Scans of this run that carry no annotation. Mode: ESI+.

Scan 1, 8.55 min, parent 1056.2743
1056.275: 1.00
371.100: 0.15
355.070: 0.11
445.119: 0.11
429.089: 0.07
341.020: 0.03
281.051: 0.03
519.141: 0.02
266.999: 0.01
593.160: 0.01
297.082: 0.01
503.107: 0.01
223.064: 0.01
373.081: 0.01

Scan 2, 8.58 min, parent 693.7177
693.718: 1.00
658.578: 0.43
414.272: 0.25
630.636: 0.14
415.280: 0.14
88.112: 0.11
676.601: 0.10
301.139: 0.10
648.635: 0.09
396.364: 0.07
413.259: 0.07
302.152: 0.07
606.632: 0.06
303.143: 0.05

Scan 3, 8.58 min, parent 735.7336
735.729: 1.00
88.114: 0.13
630.618: 0.11
262.248: 0.04
648.636: 0.03
630.648: 0.03
648.608: 0.03
618.596: 0.03
185.073: 0.02
636.630: 0.02
184.072: 0.02
618.633: 0.01
59.063: 0.01
718.528: 0.01

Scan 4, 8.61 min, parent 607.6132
589.602: 1.00
266.288: 0.97
495.265: 0.96
589.636: 0.37
59.062: 0.33
551.322: 0.27
267.285: 0.26
575.527: 0.24
590.567: 0.18
590.608: 0.18
551.344: 0.18
439.179: 0.16
439.197: 0.16
589.571: 0.12

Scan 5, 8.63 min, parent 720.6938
720.701: 1.00
579.537: 0.47
369.350: 0.16
703.568: 0.05
59.062: 0.04
184.073: 0.04
703.502: 0.03
590.452: 0.02
317.214: 0.02
661.548: 0.02
391.276: 0.02
335.221: 0.02
88.113: 0.02
688.580: 0.02

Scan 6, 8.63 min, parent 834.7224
799.680: 1.00
184.074: 0.38
775.583: 0.17
775.520: 0.17
651.530: 0.17
571.468: 0.13
521.446: 0.12
651.586: 0.12
817.671: 0.11
775.549: 0.11
658.599: 0.07
781.673: 0.06
523.467: 0.06
517.419: 0.06

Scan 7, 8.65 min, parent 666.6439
648.623: 1.00
666.638: 0.74
630.619: 0.30
264.268: 0.23
631.574: 0.12
252.269: 0.05
618.617: 0.05
282.282: 0.04
610.378: 0.04
618.595: 0.03
339.287: 0.03
369.352: 0.03
497.261: 0.02
649.585: 0.02

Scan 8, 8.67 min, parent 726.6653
685.435: 1.00
88.113: 0.34
495.430: 0.17
667.489: 0.14
370.355: 0.13
369.352: 0.12
620.613: 0.11
358.207: 0.10
691.580: 0.09
658.608: 0.09
666.466: 0.08
371.354: 0.07
709.592: 0.07
446.381: 0.07

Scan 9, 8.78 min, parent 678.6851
678.686: 1.00
661.451: 0.17
580.542: 0.12
59.063: 0.08
369.352: 0.07
660.664: 0.05
643.553: 0.05
643.591: 0.03
291.231: 0.03
661.646: 0.03
620.635: 0.03
379.320: 0.02
660.638: 0.02
643.633: 0.02

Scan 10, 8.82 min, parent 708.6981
708.692: 1.00
411.347: 0.43
519.437: 0.30
491.407: 0.27
463.379: 0.13
547.474: 0.13
59.063: 0.12
409.332: 0.12
575.504: 0.09
435.348: 0.07
437.364: 0.06
632.631: 0.04
521.459: 0.03
603.534: 0.03

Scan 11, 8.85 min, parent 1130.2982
1130.294: 1.00
371.101: 0.14
445.120: 0.11
355.070: 0.09
429.087: 0.06
341.017: 0.02
281.050: 0.02
519.136: 0.02
503.108: 0.02
266.997: 0.01
297.082: 0.01

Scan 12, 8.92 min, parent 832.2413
832.239: 1.00
355.069: 0.33
281.050: 0.11
503.105: 0.07
429.088: 0.06
221.083: 0.06
341.017: 0.04
415.035: 0.04
577.124: 0.03
815.213: 0.02
266.999: 0.02
295.103: 0.01
207.032: 0.01
400.984: 0.01

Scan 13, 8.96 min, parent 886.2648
886.269: 1.00
851.706: 0.73
589.480: 0.20
868.712: 0.12
71.061: 0.12
869.711: 0.10
575.515: 0.08
573.491: 0.08
549.489: 0.07
577.511: 0.07
595.472: 0.06
613.474: 0.06
259.209: 0.06
587.470: 0.05

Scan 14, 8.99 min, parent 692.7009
692.699: 1.00
414.269: 0.60
413.267: 0.43
301.140: 0.22
302.143: 0.12
59.062: 0.08
657.583: 0.04
675.655: 0.03
674.679: 0.02
674.573: 0.02
657.657: 0.02
614.602: 0.02
675.453: 0.01
412.948: 0.01

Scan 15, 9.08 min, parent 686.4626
391.287: 1.00
279.159: 0.34
149.022: 0.31
469.418: 0.27
468.415: 0.23
412.349: 0.18
441.386: 0.15
440.385: 0.15
497.452: 0.11
496.448: 0.11
525.483: 0.10
205.087: 0.09
370.354: 0.09
411.349: 0.08

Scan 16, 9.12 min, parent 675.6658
640.627: 1.00
360.352: 0.17
675.662: 0.16
658.637: 0.03

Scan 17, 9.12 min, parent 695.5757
695.580: 1.00
580.539: 0.50
369.353: 0.26
327.239: 0.06
309.238: 0.03
243.207: 0.01
287.271: 0.01
147.115: 0.01
161.133: 0.01

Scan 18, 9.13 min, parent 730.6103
369.350: 1.00
695.581: 0.19
695.553: 0.08
327.226: 0.04
711.577: 0.03
215.175: 0.02
147.116: 0.02
243.214: 0.02
217.192: 0.02
247.241: 0.02
149.135: 0.02

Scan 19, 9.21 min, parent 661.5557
369.352: 1.00
643.641: 0.89
661.553: 0.55
293.211: 0.19
292.299: 0.10
642.653: 0.08
629.608: 0.08
641.638: 0.05
360.362: 0.05
275.200: 0.04
362.363: 0.04
629.659: 0.04
626.513: 0.04
361.352: 0.04

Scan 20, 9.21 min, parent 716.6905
716.691: 1.00
59.063: 0.22
699.582: 0.02
699.614: 0.01
575.501: 0.01

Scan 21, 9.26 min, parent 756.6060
756.606: 1.00
696.586: 0.24
337.241: 0.14
184.073: 0.02
397.295: 0.02
355.249: 0.01
697.494: 0.01
338.265: 0.01
525.483: 0.01
633.556: 0.01
398.303: 0.01

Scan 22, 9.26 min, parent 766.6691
766.677: 1.00
681.635: 0.39
88.114: 0.08
102.128: 0.06
184.073: 0.05
665.631: 0.05
749.509: 0.05
749.705: 0.04
731.739: 0.04
467.400: 0.04
749.655: 0.03
680.610: 0.03
577.517: 0.03
605.514: 0.02

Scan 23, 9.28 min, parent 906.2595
906.257: 1.00
429.088: 0.23
355.070: 0.16
341.018: 0.06
281.050: 0.05
221.084: 0.04
503.108: 0.02
889.238: 0.02
295.103: 0.02
415.037: 0.02
207.031: 0.01
651.142: 0.01
577.118: 0.01
369.118: 0.01

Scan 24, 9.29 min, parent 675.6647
640.628: 1.00
360.351: 0.15
675.666: 0.13
658.639: 0.03

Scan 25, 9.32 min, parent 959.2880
959.282: 1.00
664.453: 0.35
663.444: 0.12
899.453: 0.09
71.062: 0.08
680.621: 0.07
605.558: 0.06
88.114: 0.05
552.351: 0.05
899.669: 0.04
941.511: 0.04
606.564: 0.04
681.613: 0.03
59.063: 0.03

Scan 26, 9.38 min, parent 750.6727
750.667: 1.00
88.113: 0.24
453.389: 0.12
575.500: 0.07
477.392: 0.07
491.406: 0.06
561.488: 0.04
451.376: 0.04
505.424: 0.02
479.408: 0.02
465.394: 0.01
533.446: 0.01
547.478: 0.01
589.518: 0.01

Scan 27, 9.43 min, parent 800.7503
782.736: 1.00
800.741: 0.80
718.592: 0.19
502.494: 0.16
264.266: 0.15
184.070: 0.15
577.517: 0.15
718.621: 0.11
599.513: 0.10
479.413: 0.09
520.504: 0.08
527.402: 0.08
783.657: 0.06
561.499: 0.05

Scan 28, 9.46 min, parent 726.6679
726.673: 1.00
481.423: 0.14
685.440: 0.11
509.456: 0.10
467.416: 0.07
453.399: 0.07
495.437: 0.06
467.398: 0.06
523.470: 0.05
88.112: 0.04
439.370: 0.03
691.624: 0.02
537.503: 0.02
537.482: 0.02

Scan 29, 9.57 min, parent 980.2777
980.277: 1.00
429.089: 0.15
503.108: 0.12
355.070: 0.09
281.051: 0.08
341.018: 0.04
221.084: 0.04
963.255: 0.02
415.037: 0.02
295.102: 0.01
369.121: 0.01
207.031: 0.01
147.064: 0.01
977.148: 0.01

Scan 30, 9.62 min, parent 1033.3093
1033.299: 1.00
938.562: 0.14
973.733: 0.10
71.062: 0.06
989.606: 0.04
973.519: 0.04
948.708: 0.04
975.709: 0.02
821.679: 0.02

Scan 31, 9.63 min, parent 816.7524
519.439: 1.00
599.502: 0.87
799.679: 0.54
521.456: 0.34
517.424: 0.24
545.456: 0.20
573.486: 0.14
571.471: 0.13
601.517: 0.10
781.669: 0.08
543.439: 0.07
547.472: 0.06
263.237: 0.05
261.221: 0.04

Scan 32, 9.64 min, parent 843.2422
545.454: 1.00
843.243: 0.66
599.501: 0.47
547.467: 0.36
825.693: 0.35
546.462: 0.33
597.484: 0.22
571.467: 0.21
600.501: 0.20
826.700: 0.18
371.104: 0.16
548.477: 0.15
355.066: 0.14
519.443: 0.12

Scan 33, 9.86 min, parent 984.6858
984.673: 1.00
899.705: 0.58
823.686: 0.05
924.704: 0.05
924.730: 0.03
850.674: 0.03
926.705: 0.02
902.740: 0.02
622.478: 0.02
925.686: 0.02
839.690: 0.02
926.724: 0.02
940.705: 0.01

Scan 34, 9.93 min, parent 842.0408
184.074: 1.00
552.506: 0.94
553.503: 0.54
823.790: 0.41
809.797: 0.41
599.486: 0.35
545.462: 0.33
839.017: 0.33
264.270: 0.28
549.488: 0.27
839.080: 0.25
825.691: 0.25
823.863: 0.25
563.473: 0.24

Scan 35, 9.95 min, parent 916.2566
604.534: 1.00
603.532: 0.43
898.760: 0.22
916.263: 0.17
605.540: 0.13
602.517: 0.08
616.500: 0.06
899.760: 0.06
88.113: 0.06
371.100: 0.05
601.514: 0.05
355.067: 0.05
599.499: 0.04
573.484: 0.03

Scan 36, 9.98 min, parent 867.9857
523.481: 1.00
580.539: 0.94
552.514: 0.74
611.877: 0.69
579.518: 0.65
576.507: 0.64
523.462: 0.59
849.761: 0.58
549.483: 0.51
563.785: 0.49
550.478: 0.48
594.494: 0.46
579.548: 0.39
850.753: 0.39

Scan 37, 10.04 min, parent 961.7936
961.795: 1.00
901.714: 0.11
876.708: 0.08
903.729: 0.05
59.063: 0.04
944.804: 0.01
926.798: 0.01
951.748: 0.01

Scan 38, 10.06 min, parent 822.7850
549.478: 1.00
523.463: 0.96
577.508: 0.88
522.458: 0.86
548.474: 0.83
576.505: 0.67
551.493: 0.59
524.474: 0.57
525.477: 0.56
550.489: 0.53
605.540: 0.35
521.455: 0.33
547.471: 0.28
604.537: 0.23

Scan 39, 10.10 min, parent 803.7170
803.706: 1.00
523.468: 0.29
547.475: 0.18
575.499: 0.11
521.456: 0.11
549.487: 0.09
577.531: 0.03
413.263: 0.02
785.798: 0.02
785.663: 0.02
413.276: 0.02
519.452: 0.02
245.230: 0.02
184.074: 0.02

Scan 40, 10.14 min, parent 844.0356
825.843: 1.00
602.517: 0.85
826.681: 0.75
509.468: 0.59
807.808: 0.49
265.264: 0.43
184.075: 0.24

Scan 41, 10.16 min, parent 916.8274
916.820: 1.00
605.549: 0.18
88.113: 0.17
603.532: 0.11
899.764: 0.04
601.513: 0.02
612.605: 0.01
59.063: 0.01
856.750: 0.01
264.269: 0.01
575.506: 0.01
904.745: 0.01
898.858: 0.01
615.492: 0.01

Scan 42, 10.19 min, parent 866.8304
866.827: 1.00
586.589: 0.11
264.268: 0.08
551.507: 0.02
577.518: 0.01
262.253: 0.01
584.574: 0.01
236.236: 0.01
88.111: 0.01
579.530: 0.01
364.354: 0.01
593.508: 0.01
549.497: 0.01
250.253: 0.01

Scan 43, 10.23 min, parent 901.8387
602.517: 1.00
884.770: 0.94
603.526: 0.86
601.510: 0.82
604.530: 0.78
600.507: 0.40
605.541: 0.23
606.542: 0.20
599.500: 0.13
628.530: 0.12
866.754: 0.12
627.523: 0.11
577.512: 0.09
576.504: 0.07

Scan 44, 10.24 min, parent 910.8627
589.518: 1.00
892.845: 0.97
893.758: 0.50
611.504: 0.25
623.501: 0.23
613.515: 0.21
577.516: 0.19
612.608: 0.14
625.517: 0.14
637.518: 0.14
563.502: 0.13
591.535: 0.12
287.237: 0.08
601.519: 0.07

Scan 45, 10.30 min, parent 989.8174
989.825: 1.00
929.711: 0.88
904.745: 0.15
930.727: 0.11
931.750: 0.04
59.063: 0.04
575.509: 0.02
549.484: 0.02
972.678: 0.02

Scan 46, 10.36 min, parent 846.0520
574.505: 1.00
758.561: 0.65
549.476: 0.61
588.601: 0.51
563.488: 0.50
758.591: 0.43
573.497: 0.37
550.552: 0.12
549.505: 0.12

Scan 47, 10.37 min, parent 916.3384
916.334: 1.00
611.875: 0.84
612.882: 0.80
613.888: 0.45
610.870: 0.14
614.893: 0.07
913.408: 0.02

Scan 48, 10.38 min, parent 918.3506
613.888: 1.00
918.347: 0.79
614.897: 0.33
612.883: 0.33
611.902: 0.05
615.893: 0.03
915.415: 0.03

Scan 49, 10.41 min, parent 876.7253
577.510: 1.00
603.524: 0.95
602.521: 0.81
576.505: 0.77
579.523: 0.74
578.520: 0.73
859.764: 0.34
575.501: 0.33
601.517: 0.28
605.540: 0.11
604.536: 0.09
841.753: 0.06
873.986: 0.05
574.491: 0.04

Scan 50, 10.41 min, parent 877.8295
578.517: 1.00
577.511: 0.78
604.530: 0.77
603.525: 0.73
579.523: 0.54
580.527: 0.45
576.505: 0.36
602.519: 0.33
860.766: 0.24
575.498: 0.10
601.512: 0.07
606.542: 0.06
605.537: 0.06
842.756: 0.04

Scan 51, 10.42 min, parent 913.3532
609.864: 1.00
608.858: 0.91
610.870: 0.89
611.876: 0.59
612.883: 0.37
613.887: 0.17
894.861: 0.14
591.530: 0.07
607.848: 0.07
895.859: 0.05
592.534: 0.03
905.754: 0.03
264.267: 0.03
614.619: 0.03

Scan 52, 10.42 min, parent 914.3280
914.324: 1.00
610.871: 0.37
609.864: 0.33
611.876: 0.29
612.884: 0.17
613.889: 0.07
608.853: 0.03
895.865: 0.03
614.897: 0.01

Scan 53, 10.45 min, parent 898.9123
601.517: 1.00
599.500: 0.87
577.518: 0.68
881.753: 0.59
625.520: 0.33
551.501: 0.21
603.533: 0.20
575.503: 0.09
287.236: 0.07
863.747: 0.06
597.488: 0.06
618.619: 0.06
313.272: 0.06
339.291: 0.05

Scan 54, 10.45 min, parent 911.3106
911.303: 1.00
608.860: 0.14
607.849: 0.12
606.845: 0.10
609.861: 0.09
611.877: 0.07
610.869: 0.06
612.892: 0.04
613.871: 0.02
908.403: 0.01
612.863: 0.01
610.906: 0.01
605.850: 0.01
601.526: 0.01

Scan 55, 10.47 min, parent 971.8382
88.113: 1.00
89.118: 0.13
876.572: 0.10
846.538: 0.07
954.815: 0.07
905.776: 0.06
905.743: 0.05
968.768: 0.05
89.071: 0.05
603.537: 0.05

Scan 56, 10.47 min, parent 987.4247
987.418: 1.00
905.757: 0.62
882.857: 0.14
829.710: 0.12
929.727: 0.12
88.110: 0.06
929.795: 0.05
829.760: 0.05
104.067: 0.03
905.719: 0.02

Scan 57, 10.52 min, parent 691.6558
370.355: 1.00
369.352: 0.86
674.593: 0.04
161.133: 0.03
147.117: 0.03
243.211: 0.02
135.117: 0.02

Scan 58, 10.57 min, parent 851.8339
578.521: 1.00
552.506: 0.68
577.518: 0.59
551.503: 0.42
550.490: 0.10
580.536: 0.06
606.551: 0.06
549.488: 0.05
834.759: 0.03
579.530: 0.03
605.546: 0.02

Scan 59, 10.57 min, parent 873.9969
576.503: 1.00
600.504: 0.64
856.752: 0.52
575.501: 0.46
599.500: 0.37
573.494: 0.16
578.524: 0.14
577.521: 0.13
574.488: 0.13
617.632: 0.12
601.519: 0.11
575.481: 0.10
602.527: 0.09
577.498: 0.09

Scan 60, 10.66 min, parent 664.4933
369.351: 1.00
608.391: 0.48
496.269: 0.31
552.327: 0.28
495.278: 0.15
629.535: 0.09
551.313: 0.08
551.327: 0.05
647.544: 0.04
629.562: 0.04
647.564: 0.03
149.135: 0.03
384.142: 0.03
135.115: 0.02

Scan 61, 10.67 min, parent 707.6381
59.062: 1.00
409.375: 0.23
690.693: 0.23
372.141: 0.22
690.450: 0.15
672.373: 0.07

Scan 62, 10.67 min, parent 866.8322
593.541: 1.00
579.527: 0.91
567.522: 0.58
592.536: 0.55
566.520: 0.55
578.521: 0.44
565.510: 0.38
551.502: 0.23
564.505: 0.17
591.534: 0.14
607.556: 0.14
577.517: 0.12
606.552: 0.09
581.540: 0.08

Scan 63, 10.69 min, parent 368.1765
88.112: 1.00
89.116: 0.51
90.118: 0.13
323.319: 0.03
161.131: 0.03
243.211: 0.03
162.131: 0.02

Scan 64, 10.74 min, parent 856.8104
856.810: 1.00
582.541: 0.22
583.545: 0.15
581.540: 0.15
554.513: 0.13
553.507: 0.10
555.518: 0.07
580.539: 0.07
552.508: 0.04
551.504: 0.01
579.549: 0.01
854.074: 0.01
240.241: 0.01

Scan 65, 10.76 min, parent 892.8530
593.548: 1.00
605.549: 0.64
591.532: 0.58
577.519: 0.52
619.563: 0.52
592.536: 0.17
579.531: 0.15
857.709: 0.14
827.646: 0.06
618.548: 0.06
604.530: 0.05
565.515: 0.05
578.514: 0.05
827.672: 0.04

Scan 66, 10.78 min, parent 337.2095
59.063: 1.00
320.082: 0.05
102.133: 0.03
60.034: 0.02

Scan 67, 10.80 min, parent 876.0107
602.519: 1.00
578.522: 0.93
576.505: 0.92
601.518: 0.50
577.518: 0.48
575.500: 0.42
858.762: 0.24
604.530: 0.11
603.523: 0.07
873.000: 0.04

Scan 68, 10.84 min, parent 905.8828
606.552: 1.00
604.537: 0.89
605.549: 0.58
603.534: 0.49
608.569: 0.26
607.565: 0.13
632.568: 0.12
576.504: 0.07
888.806: 0.06
631.566: 0.06
578.521: 0.05
575.500: 0.04
577.517: 0.03

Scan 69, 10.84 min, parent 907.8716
608.562: 1.00
606.546: 0.87
607.557: 0.86
605.542: 0.61
634.581: 0.51
578.518: 0.46
59.063: 0.33
577.514: 0.31
604.534: 0.24
633.578: 0.21
609.571: 0.14
610.581: 0.09
890.815: 0.08
603.531: 0.07

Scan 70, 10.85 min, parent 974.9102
974.902: 1.00
873.770: 0.12
88.113: 0.08
872.749: 0.02
873.742: 0.02
872.785: 0.01
957.945: 0.01
957.842: 0.01
369.337: 0.01
957.913: 0.01
873.820: 0.01
872.804: 0.01
871.764: 0.01
603.496: 0.01

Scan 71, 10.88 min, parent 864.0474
564.539: 1.00
590.557: 0.98
563.537: 0.50
589.553: 0.39
846.798: 0.29
578.520: 0.21
577.516: 0.12
604.538: 0.05
592.569: 0.02
603.532: 0.02
565.551: 0.02
566.557: 0.02

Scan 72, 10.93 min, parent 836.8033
563.535: 1.00
836.797: 0.76
537.522: 0.53
819.780: 0.18
577.516: 0.14
565.549: 0.08
591.566: 0.05
535.498: 0.04
551.508: 0.03
184.075: 0.02
777.578: 0.02

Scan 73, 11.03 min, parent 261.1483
98.978: 1.00
201.075: 0.67
99.973: 0.35
160.034: 0.30
93.074: 0.23
107.084: 0.12

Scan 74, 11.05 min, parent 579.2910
301.142: 1.00
579.292: 0.19

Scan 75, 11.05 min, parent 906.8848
605.549: 1.00
607.565: 0.65
633.580: 0.18
577.518: 0.13
579.536: 0.03
635.597: 0.02
549.486: 0.02

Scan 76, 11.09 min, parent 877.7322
578.519: 1.00
604.533: 0.63
577.515: 0.51
603.532: 0.25
576.509: 0.08
580.537: 0.06
860.767: 0.05
579.523: 0.03

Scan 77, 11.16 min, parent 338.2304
59.063: 1.00
60.082: 0.37
60.065: 0.26
101.061: 0.12
149.024: 0.11
321.327: 0.09
279.161: 0.09
303.305: 0.09
205.087: 0.08
321.204: 0.07
60.092: 0.06
88.115: 0.06
237.127: 0.04
321.149: 0.03

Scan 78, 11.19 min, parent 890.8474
890.841: 1.00
591.564: 0.38
593.585: 0.27
617.587: 0.25
589.550: 0.08
645.613: 0.08
603.532: 0.08
873.830: 0.07
619.597: 0.06
575.505: 0.05
577.511: 0.03
605.549: 0.02
873.904: 0.02
855.880: 0.02

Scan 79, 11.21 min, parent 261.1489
201.063: 1.00
140.002: 0.85
98.976: 0.81
142.036: 0.69
159.029: 0.49
159.998: 0.44
141.002: 0.41
124.110: 0.26
95.087: 0.11
88.114: 0.11
200.049: 0.08
140.972: 0.07

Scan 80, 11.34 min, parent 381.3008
102.128: 1.00
103.131: 0.46
60.083: 0.03

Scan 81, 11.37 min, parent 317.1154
317.116: 1.00
256.967: 0.04
299.155: 0.03
300.263: 0.03
282.227: 0.02
88.115: 0.02
230.150: 0.01
180.147: 0.01
282.275: 0.01
98.979: 0.01
257.239: 0.01
257.253: 0.01
256.260: 0.01
216.082: 0.01

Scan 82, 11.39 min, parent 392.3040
149.023: 1.00
150.027: 0.50
167.034: 0.15
280.163: 0.10
168.037: 0.07
279.159: 0.06
71.087: 0.04
113.132: 0.03
262.152: 0.03
57.072: 0.02

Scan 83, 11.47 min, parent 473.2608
473.268: 1.00
413.266: 0.31
59.063: 0.14
88.113: 0.05
414.268: 0.04
357.156: 0.02
301.135: 0.02
415.293: 0.01
412.986: 0.01
378.910: 0.01
226.996: 0.01
102.131: 0.01
301.153: 0.01
295.194: 0.01

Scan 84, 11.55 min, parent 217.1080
217.105: 1.00
158.012: 0.82
98.976: 0.57
115.964: 0.08
175.978: 0.06
175.987: 0.06
173.083: 0.06
157.020: 0.06
155.067: 0.06
97.991: 0.05
116.144: 0.04
135.003: 0.04
157.138: 0.04
200.090: 0.03

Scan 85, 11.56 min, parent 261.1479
98.976: 1.00
141.003: 0.90
159.031: 0.60
139.997: 0.54
160.037: 0.39
158.997: 0.34
242.967: 0.31
142.032: 0.29
88.113: 0.28
99.979: 0.27
102.130: 0.24
158.991: 0.24
200.059: 0.19
201.074: 0.17

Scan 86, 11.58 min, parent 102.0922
60.047: 1.00
60.083: 0.56
102.091: 0.23
58.067: 0.16
74.098: 0.11
57.073: 0.05
72.081: 0.03

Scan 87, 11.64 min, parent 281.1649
151.028: 1.00
150.026: 0.80
149.023: 0.54
281.165: 0.29
207.091: 0.21
206.088: 0.09
205.086: 0.04
121.027: 0.03
122.032: 0.03
123.033: 0.02

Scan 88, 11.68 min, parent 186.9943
104.992: 1.00
186.993: 0.79
169.965: 0.61
127.956: 0.36
145.964: 0.19
113.975: 0.09
145.100: 0.08
123.082: 0.08
54.939: 0.08
88.023: 0.08
169.084: 0.07
113.945: 0.07
85.945: 0.05
170.104: 0.05

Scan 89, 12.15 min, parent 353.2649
353.261: 1.00
74.098: 0.37
75.101: 0.12
248.975: 0.03
292.993: 0.01
270.111: 0.01
118.973: 0.01
293.052: 0.01
127.089: 0.01
75.056: 0.01
275.191: 0.01
335.224: 0.01
88.109: 0.01

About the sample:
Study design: Tibialis anterior muscle from wild type mice and mdx/mTR mice, a model of muscular dystrophy, was profiled by metabolomics and shotgun lipidomics. The two genotype groups (6 mice each) are compared.
Method: positive mode
Run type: pooled QC
Data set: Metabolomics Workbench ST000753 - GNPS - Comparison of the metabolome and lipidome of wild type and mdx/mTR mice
